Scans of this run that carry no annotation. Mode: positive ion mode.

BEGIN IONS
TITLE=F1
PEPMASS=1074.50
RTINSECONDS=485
1051.5068 26
1052.0043 24
1053.0146 21
1053.5289 16
1059.7716 16
1062.0664 27
1062.5187 100
1063.0052 19
1063.5358 69
1064.5172 20
END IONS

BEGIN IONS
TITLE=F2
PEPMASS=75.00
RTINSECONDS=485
51.0249 4
53.0030 7
53.0392 7
56.0496 10
59.0510 100
60.0495 13
61.0386 19
69.0452 9
72.0827 3
73.0676 4
END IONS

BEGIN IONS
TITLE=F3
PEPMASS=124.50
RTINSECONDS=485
56.0490 7
58.0650 68
59.0482 18
59.0720 18
65.0387 12
70.0649 12
72.0794 6
118.0852 100
119.0894 6
121.0841 6
END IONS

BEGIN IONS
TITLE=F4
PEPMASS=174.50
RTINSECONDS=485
86.0966 39
91.0534 91
128.0473 33
130.0846 29
135.0433 38
143.1176 42
146.0596 100
149.0241 59
162.1130 46
170.0978 35
END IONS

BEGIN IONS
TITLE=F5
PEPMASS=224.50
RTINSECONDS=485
91.0532 31
129.0669 31
147.0811 31
149.0219 100
160.0712 33
165.0561 27
203.0521 39
205.1611 85
217.1073 31
220.1803 40
END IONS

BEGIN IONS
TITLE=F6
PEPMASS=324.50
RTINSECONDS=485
141.0201 45
159.0333 51
199.0222 58
301.1426 100
302.1292 64
303.1257 48
304.1394 42
307.0778 56
311.2074 67
321.1312 39
END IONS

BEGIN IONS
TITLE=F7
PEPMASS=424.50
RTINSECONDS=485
207.0346 34
257.0819 46
295.1008 37
345.0350 50
407.1770 92
409.1802 78
410.1216 100
412.2112 48
413.2467 34
415.2578 49
END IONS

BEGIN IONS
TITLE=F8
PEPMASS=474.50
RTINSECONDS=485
147.0651 35
207.0305 36
221.0876 36
341.0175 100
342.0168 38
429.0853 57
430.0817 34
445.1183 85
459.2778 59
460.2767 41
END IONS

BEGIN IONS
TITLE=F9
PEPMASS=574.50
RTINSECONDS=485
517.2739 45
543.3055 67
555.2556 58
556.2525 25
557.2666 30
560.3279 100
563.2928 24
565.2873 58
566.2854 23
571.2733 24
END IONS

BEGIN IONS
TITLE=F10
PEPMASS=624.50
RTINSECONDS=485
355.0695 26
587.3073 12
605.3146 100
606.3165 30
607.3162 10
610.1820 44
611.1802 35
612.1810 27
615.2985 16
621.3693 11
END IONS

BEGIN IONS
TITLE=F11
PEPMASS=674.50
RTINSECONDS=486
86.0957 16
129.1019 17
614.8061 19
652.3007 17
653.3145 24
659.3223 45
660.3174 27
668.3385 100
668.8339 68
669.3378 30
END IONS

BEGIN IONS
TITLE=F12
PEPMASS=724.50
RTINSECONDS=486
701.3412 30
702.3543 65
702.6906 100
703.0251 54
707.8281 45
708.3218 63
708.8256 40
710.3443 41
717.3577 33
721.3577 34
END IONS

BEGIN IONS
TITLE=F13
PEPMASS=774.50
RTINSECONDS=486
288.2035 52
717.3610 53
756.3735 100
756.7094 52
758.2128 46
761.3593 46
761.6347 45
762.3647 55
764.3798 42
771.3716 55
END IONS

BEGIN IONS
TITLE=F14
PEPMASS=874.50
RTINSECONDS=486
853.8771 96
854.3747 100
854.8677 52
855.3788 22
864.8630 32
865.3692 37
870.4160 76
870.9136 66
871.4097 40
872.8539 20
END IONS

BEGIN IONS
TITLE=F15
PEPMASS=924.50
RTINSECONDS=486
900.8468 10
903.8093 7
912.4366 12
913.4481 10
914.4072 7
920.9286 95
921.4353 100
921.9373 50
922.4354 31
922.9360 10
END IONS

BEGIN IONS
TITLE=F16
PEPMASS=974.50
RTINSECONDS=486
845.8713 52
950.9037 46
951.4083 78
951.9326 46
955.5097 43
960.3911 100
960.9231 53
964.4401 82
967.5010 45
968.4370 52
END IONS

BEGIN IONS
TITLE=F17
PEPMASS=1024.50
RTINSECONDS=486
1004.9683 42
1005.9896 46
1006.5002 50
1011.0215 40
1012.0123 79
1012.5182 100
1013.0112 85
1013.5209 42
1016.9827 40
1017.9749 51
END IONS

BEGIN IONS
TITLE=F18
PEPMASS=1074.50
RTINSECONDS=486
1051.5160 33
1051.9946 30
1053.0321 40
1053.5096 25
1054.0098 16
1054.9999 17
1062.5304 100
1063.5264 81
1071.5280 16
1074.4935 23
END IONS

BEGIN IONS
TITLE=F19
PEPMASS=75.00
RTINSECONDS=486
53.0031 8
53.0387 5
55.0555 9
59.0511 100
60.0485 16
60.0810 8
61.0271 8
61.0404 11
65.0391 5
69.0448 18
END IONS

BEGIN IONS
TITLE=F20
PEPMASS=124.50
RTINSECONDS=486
58.0644 78
59.0487 12
59.0715 27
65.0376 13
86.0951 8
104.1058 12
117.0641 8
118.0854 100
119.0879 10
121.0297 10
END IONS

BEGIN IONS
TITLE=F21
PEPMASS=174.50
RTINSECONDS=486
70.0639 28
84.0783 31
86.0951 32
91.0524 100
128.0491 49
130.0869 37
135.0450 38
146.0609 83
149.0220 49
162.1141 44
END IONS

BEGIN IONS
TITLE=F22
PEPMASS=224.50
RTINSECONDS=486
149.0244 100
159.0656 49
165.0562 32
173.0867 21
177.0520 21
203.0536 59
205.1591 76
210.1095 22
219.1754 39
220.1789 41
END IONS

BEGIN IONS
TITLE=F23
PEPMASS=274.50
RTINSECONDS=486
104.1091 7
121.0304 4
125.0003 3
149.0245 100
150.0273 10
205.0842 5
258.1139 11
END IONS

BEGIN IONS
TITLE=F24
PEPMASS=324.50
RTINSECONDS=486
115.0724 50
133.0870 66
141.0177 51
280.0974 47
301.1394 100
302.2000 85
307.0771 55
311.2079 78
317.1490 46
319.1328 49
END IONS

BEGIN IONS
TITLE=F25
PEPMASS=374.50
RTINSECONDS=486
147.0650 31
149.0233 100
355.0676 82
355.2303 64
356.0685 36
357.0717 50
363.1452 30
365.1685 53
371.1023 55
371.2266 37
END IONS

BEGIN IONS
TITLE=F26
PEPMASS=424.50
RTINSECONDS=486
221.0833 45
345.0319 45
407.1683 73
409.1832 79
410.1237 100
411.1288 48
412.1963 57
413.2215 65
415.2392 44
418.2518 51
END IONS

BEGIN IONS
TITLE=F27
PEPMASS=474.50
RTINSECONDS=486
147.0655 37
207.0305 27
221.0833 39
281.0504 32
341.0173 100
342.0229 29
369.1193 30
429.0907 35
445.1215 61
453.2068 34
END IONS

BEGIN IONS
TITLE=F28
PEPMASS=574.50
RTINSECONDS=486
517.2839 39
543.3063 73
552.2873 50
555.2408 100
557.2619 35
560.3270 99
561.3363 45
562.3381 37
563.2586 32
565.2766 69
END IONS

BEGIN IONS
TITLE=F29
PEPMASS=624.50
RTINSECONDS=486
355.0697 25
356.0712 12
474.2230 11
605.3098 100
606.3167 41
610.1866 44
611.1819 27
612.1830 23
613.1876 12
615.3041 14
END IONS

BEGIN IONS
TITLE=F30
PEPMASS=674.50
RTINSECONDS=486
129.1028 13
429.0914 18
614.7996 15
659.3277 49
660.3283 26
662.3255 21
668.3331 100
668.8342 55
669.3307 32
671.3015 15
END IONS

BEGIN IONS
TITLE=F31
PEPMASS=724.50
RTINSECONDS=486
702.3537 100
702.6926 98
703.0238 69
703.3655 36
703.6887 37
707.8271 38
708.3284 25
709.3426 25
709.6766 23
715.3334 26
END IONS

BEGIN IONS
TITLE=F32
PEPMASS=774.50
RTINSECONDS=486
717.3474 62
718.3547 69
753.3476 60
756.3453 51
756.7130 62
757.3748 52
758.2150 100
760.2393 60
762.3749 55
769.3798 59
END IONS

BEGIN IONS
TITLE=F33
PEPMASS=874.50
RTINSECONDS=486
853.8720 78
854.3705 100
854.8673 62
855.3754 34
857.3722 24
864.8597 53
865.3689 30
870.4152 99
870.9133 89
871.4090 46
END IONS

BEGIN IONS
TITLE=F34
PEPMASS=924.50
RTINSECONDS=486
902.4911 14
903.3638 11
905.8041 11
906.3109 10
912.4468 13
919.3751 11
920.9356 99
921.4348 100
921.9384 63
922.4381 27
END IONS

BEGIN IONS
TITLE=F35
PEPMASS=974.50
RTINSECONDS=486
951.4054 93
951.9417 59
952.4213 87
959.8400 71
960.3752 93
961.8765 100
964.4646 57
970.4114 69
971.4272 77
972.4681 57
END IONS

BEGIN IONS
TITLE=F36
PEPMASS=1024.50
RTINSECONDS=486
1002.2777 28
1005.4827 22
1006.0252 25
1006.9719 25
1012.0095 75
1012.5194 100
1013.0164 40
1016.9429 28
1017.4721 24
1017.9703 39
END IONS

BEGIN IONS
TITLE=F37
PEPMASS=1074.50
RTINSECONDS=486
1051.4976 41
1052.5112 20
1053.0343 28
1053.5310 34
1062.4772 21
1062.5405 100
1063.0084 23
1063.5317 49
1063.9945 25
1064.5442 36
END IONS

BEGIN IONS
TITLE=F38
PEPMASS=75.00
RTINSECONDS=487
53.0027 10
56.0465 8
59.0499 100
60.0464 8
60.0632 6
60.0797 6
61.0272 5
61.0398 6
69.0429 22
72.0789 5
END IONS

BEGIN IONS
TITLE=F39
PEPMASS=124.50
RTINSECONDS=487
58.0644 76
59.0482 20
59.0718 17
65.0379 15
70.0637 19
77.0369 12
93.0531 9
116.0669 8
118.0843 100
121.0295 8
END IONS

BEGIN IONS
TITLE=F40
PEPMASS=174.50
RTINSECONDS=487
70.0663 39
84.0816 40
86.0968 34
91.0559 100
128.0486 41
130.0857 50
135.0423 28
146.0603 92
149.0207 72
162.1120 63
END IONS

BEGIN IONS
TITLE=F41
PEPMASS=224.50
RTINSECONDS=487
91.0568 25
93.0693 27
149.0255 100
159.0675 30
165.0555 39
177.1290 30
203.0535 54
205.1612 86
219.1794 31
220.1831 33
END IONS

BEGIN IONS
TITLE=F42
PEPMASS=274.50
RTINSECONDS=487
104.1063 7
121.0262 3
124.9985 4
149.0226 100
150.0251 13
205.0846 6
258.1100 11
259.1118 4
END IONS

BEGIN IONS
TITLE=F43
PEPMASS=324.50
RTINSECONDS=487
133.0848 50
141.0178 62
199.0250 50
301.1385 100
302.1302 66
302.1947 66
307.0773 66
311.2083 83
317.1249 52
321.1396 47
END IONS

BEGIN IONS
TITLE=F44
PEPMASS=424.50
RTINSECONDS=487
133.0886 30
207.0344 32
221.0834 41
295.1010 40
361.0115 32
403.1893 34
407.1705 92
409.1808 46
410.1233 100
413.2205 81
END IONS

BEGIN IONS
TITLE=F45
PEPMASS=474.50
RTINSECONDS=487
207.0325 34
221.0870 34
341.0175 100
342.0263 38
369.1230 35
429.0965 58
445.1223 88
446.1210 45
453.2113 54
459.2801 38
END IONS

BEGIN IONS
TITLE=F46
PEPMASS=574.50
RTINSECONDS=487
517.2678 58
543.3007 83
552.2843 34
555.2401 100
556.2488 33
557.2392 44
560.3295 89
561.3355 33
565.2846 83
572.2770 43
END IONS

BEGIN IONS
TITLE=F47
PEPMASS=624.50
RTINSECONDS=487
355.0700 29
605.3174 100
606.3084 27
609.2968 15
610.1854 50
611.1828 26
612.1790 20
613.1880 16
614.3003 13
615.3011 16
END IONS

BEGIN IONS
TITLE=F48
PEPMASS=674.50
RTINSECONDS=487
614.8138 21
635.3212 21
652.8170 20
653.3305 23
659.3243 32
661.3284 21
661.8218 23
668.3389 100
668.8479 44
669.3399 50
END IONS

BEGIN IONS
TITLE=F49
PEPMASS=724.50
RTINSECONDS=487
702.3608 100
702.6996 87
703.0257 74
703.3630 43
707.8309 24
708.3248 19
710.3549 22
715.6993 16
716.3552 18
717.3555 26
END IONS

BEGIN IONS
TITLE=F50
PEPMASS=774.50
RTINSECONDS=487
717.3535 57
718.3435 46
756.3851 51
756.9093 49
758.2303 75
759.2255 100
760.2310 67
761.2428 55
762.3681 55
768.3828 57
END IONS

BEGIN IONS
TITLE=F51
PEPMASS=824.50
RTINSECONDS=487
288.2001 55
375.1484 28
517.2725 54
527.2029 26
588.3079 100
717.3498 98
718.3541 36
807.3128 25
816.8870 27
818.3593 29
END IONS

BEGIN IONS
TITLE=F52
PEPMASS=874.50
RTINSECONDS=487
853.8666 100
854.3687 99
854.8629 45
855.3711 30
864.8618 26
865.3563 26
870.4109 90
870.9123 70
871.4116 45
872.8345 22
END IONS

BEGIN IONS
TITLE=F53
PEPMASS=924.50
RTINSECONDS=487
900.8356 10
901.3918 11
910.4121 9
913.4399 13
917.4391 12
920.9344 100
921.4366 92
921.9271 50
922.4357 22
922.9468 11
END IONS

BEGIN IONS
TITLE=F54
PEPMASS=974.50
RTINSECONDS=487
951.4162 100
951.8621 54
953.4661 52
958.8716 52
959.3939 56
961.4633 50
961.9325 54
962.4826 59
969.4875 57
972.0032 57
END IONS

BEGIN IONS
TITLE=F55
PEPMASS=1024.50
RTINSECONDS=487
1007.8947 38
1008.1610 36
1008.3479 40
1012.0060 100
1012.5065 88
1013.0087 56
1016.8414 39
1017.4738 57
1022.9696 42
1024.5134 42
END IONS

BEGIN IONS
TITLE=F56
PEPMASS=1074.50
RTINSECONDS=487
1051.5037 17
1053.0293 28
1053.5391 35
1054.0428 17
1055.5123 25
1062.5320 100
1063.5251 54
1064.5140 29
1066.0012 17
1071.9924 16
END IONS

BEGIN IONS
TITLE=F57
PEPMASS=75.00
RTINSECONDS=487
53.0020 9
53.0408 3
59.0500 100
60.0520 8
61.0374 26
65.0374 5
69.0445 13
END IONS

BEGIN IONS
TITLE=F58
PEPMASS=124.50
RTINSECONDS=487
58.0647 95
59.0721 36
65.0387 18
70.0646 12
73.0640 14
77.0380 9
91.0549 10
116.0700 9
118.0855 100
121.0327 9
END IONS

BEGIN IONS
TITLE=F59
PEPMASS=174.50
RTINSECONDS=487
70.0653 27
84.0812 33
91.0536 100
128.0512 60
130.0861 42
135.0453 34
146.0617 89
149.0243 49
162.1133 49
170.1002 25
END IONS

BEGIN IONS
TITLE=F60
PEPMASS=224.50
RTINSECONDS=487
93.0700 33
149.0243 99
159.0644 35
165.0533 38
177.0527 27
195.1334 30
203.0542 70
205.1577 100
219.1781 42
220.1797 46
END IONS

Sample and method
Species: Homo sapiens
Instrument: TripleTOF 5600+
Study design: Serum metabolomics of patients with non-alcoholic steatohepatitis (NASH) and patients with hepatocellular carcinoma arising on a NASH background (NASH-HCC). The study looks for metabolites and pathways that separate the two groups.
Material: serum
Clinical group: NASH without carcinoma
Method: SWATH positive mode
Title: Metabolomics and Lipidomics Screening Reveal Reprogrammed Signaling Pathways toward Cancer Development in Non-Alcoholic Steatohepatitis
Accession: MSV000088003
